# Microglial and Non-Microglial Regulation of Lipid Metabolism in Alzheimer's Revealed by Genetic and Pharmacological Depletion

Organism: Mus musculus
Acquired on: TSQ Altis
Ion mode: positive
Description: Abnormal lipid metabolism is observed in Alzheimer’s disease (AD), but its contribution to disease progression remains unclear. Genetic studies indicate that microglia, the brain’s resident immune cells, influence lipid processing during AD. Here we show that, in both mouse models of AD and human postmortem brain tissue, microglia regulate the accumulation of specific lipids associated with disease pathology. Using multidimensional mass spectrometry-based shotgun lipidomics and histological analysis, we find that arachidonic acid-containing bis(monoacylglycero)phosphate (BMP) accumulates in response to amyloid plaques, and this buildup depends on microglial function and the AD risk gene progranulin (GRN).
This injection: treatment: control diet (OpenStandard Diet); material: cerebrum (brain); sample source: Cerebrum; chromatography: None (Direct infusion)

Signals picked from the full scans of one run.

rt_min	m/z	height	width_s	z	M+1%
0.23	536.2	3.7e4	4	-	-
0.23	461.2	1.9e4	5	-	-
0.23	440.8	1.6e4	8	-	-
0.23	583.7	1.4e4	9	-	-
0.24	408.1	6.7e4	5	-	-
0.24	320.1	6.3e4	5	-	-
0.24	429.3	3.9e4	5	-	-
0.24	550.4	3.6e4	6	-	-
0.24	530.6	1.4e4	7	-	-
0.24	491.8	8.1e3	8	-	-
0.26	275.1	1.8e5	5	-	-
0.26	274.1	1.0e5	5	-	-
0.26	401.1	6.3e4	4	-	-
0.26	427.1	5.1e4	5	-	-
0.26	372.2	4.5e4	4	-	-
0.26	428.0	3.6e4	7	-	-
0.26	481.7	2.0e4	4	-	-
0.26	586.7	1.2e4	12	-	-
0.27	379.2	7.9e5	5	1	19
0.27	163.0	3.4e5	4	-	-
0.27	223.1	3.1e5	4	-	-
0.27	377.2	2.4e5	4	1	22
0.27	164.0	2.0e5	4	-	-
0.27	159.1	1.1e5	4	-	-
0.27	595.4	1.0e5	3	-	-
0.27	221.0	9.2e4	4	-	-
0.27	376.2	6.5e4	4	-	-
0.27	411.0	6.5e4	4	-	-
0.27	322.1	6.1e4	5	-	-
0.27	485.0	3.8e4	8	-	-
0.27	382.2	3.8e4	8	-	-
0.27	221.9	3.6e4	5	-	-
0.27	436.8	3.4e4	4	-	-
0.27	412.1	2.9e4	6	-	-
0.27	515.3	2.4e4	9	-	-
0.27	514.5	1.7e4	11	-	-
0.27	582.7	1.3e4	12	-	-
0.27	560.9	1.3e4	10	-	-
0.27	567.7	1.1e4	11	-	-
0.27	454.4	9.0e3	5	-	-
0.27	215.6	6.4e3	6	-	-
0.27	492.9	5.3e3	8	-	-
0.29	281.1	2.5e5	4	-	-
0.29	253.1	1.8e5	4	-	-
0.29	280.1	1.5e5	4	-	-
0.29	313.1	9.9e4	4	-	-
0.29	218.0	8.1e4	4	-	-
0.29	552.0	5.3e4	8	-	-
0.29	219.0	5.1e4	4	-	-
0.29	541.1	4.3e4	5	-	-
0.29	170.1	2.8e4	4	-	-
0.29	542.2	2.8e4	4	-	-
0.29	428.3	2.7e4	6	-	-
0.29	387.8	2.6e4	6	-	-
0.29	433.0	2.5e4	6	-	-
0.29	256.3	1.7e4	5	-	-
0.29	599.5	1.3e4	4	-	-
0.29	422.0	1.1e4	6	-	-
0.29	431.6	8.9e3	8	-	-
0.30	289.1	1.1e6	5	-	-
0.30	211.0	1.4e5	5	-	-
0.30	414.2	5.5e4	6	-	-
0.30	244.0	5.4e4	4	-	-
0.30	589.3	4.7e4	7	-	-
0.30	487.1	4.1e4	4	-	-
0.30	578.6	3.7e4	6	1	43
0.30	488.1	3.4e4	4	-	-
0.30	484.2	3.2e4	6	-	-
0.30	477.2	3.2e4	4	-	-
0.30	570.7	3.0e4	5	-	-
0.30	534.8	2.7e4	9	-	-
0.30	486.4	2.7e4	6	-	-
0.30	561.7	1.8e4	5	-	-
0.30	572.1	1.6e4	7	-	-
0.30	495.7	1.5e4	5	-	-
0.30	564.5	1.4e4	8	-	-
0.30	333.6	9.4e3	7	-	-
0.30	260.1	8.9e3	10	-	-
0.32	210.0	2.1e5	5	-	-
0.32	180.1	1.3e5	5	-	-
0.32	184.0	3.7e4	5	-	-
0.32	581.2	2.4e4	11	-	-
0.32	475.3	2.3e4	5	-	-
0.32	504.2	2.1e4	4	-	-
0.32	151.0	2.0e4	6	-	-
0.32	150.2	1.6e4	8	-	-
0.32	294.2	1.5e4	5	-	-
0.32	451.6	1.4e4	5	-	-
0.32	474.4	1.2e4	7	-	-
0.32	190.1	8.0e3	9	-	-
0.32	152.0	6.8e3	8	-	-
0.33	279.1	7.1e5	6	-	-
0.33	326.2	4.4e4	5	-	-
0.33	562.3	3.3e4	4	-	-
0.33	598.9	1.8e4	8	-	-
0.33	473.4	1.6e4	6	-	-
0.35	239.1	4.1e5	5	-	-
0.35	421.1	1.4e5	5	-	-
0.35	341.1	8.8e4	4	-	-
0.35	535.8	4.2e4	3	-	-
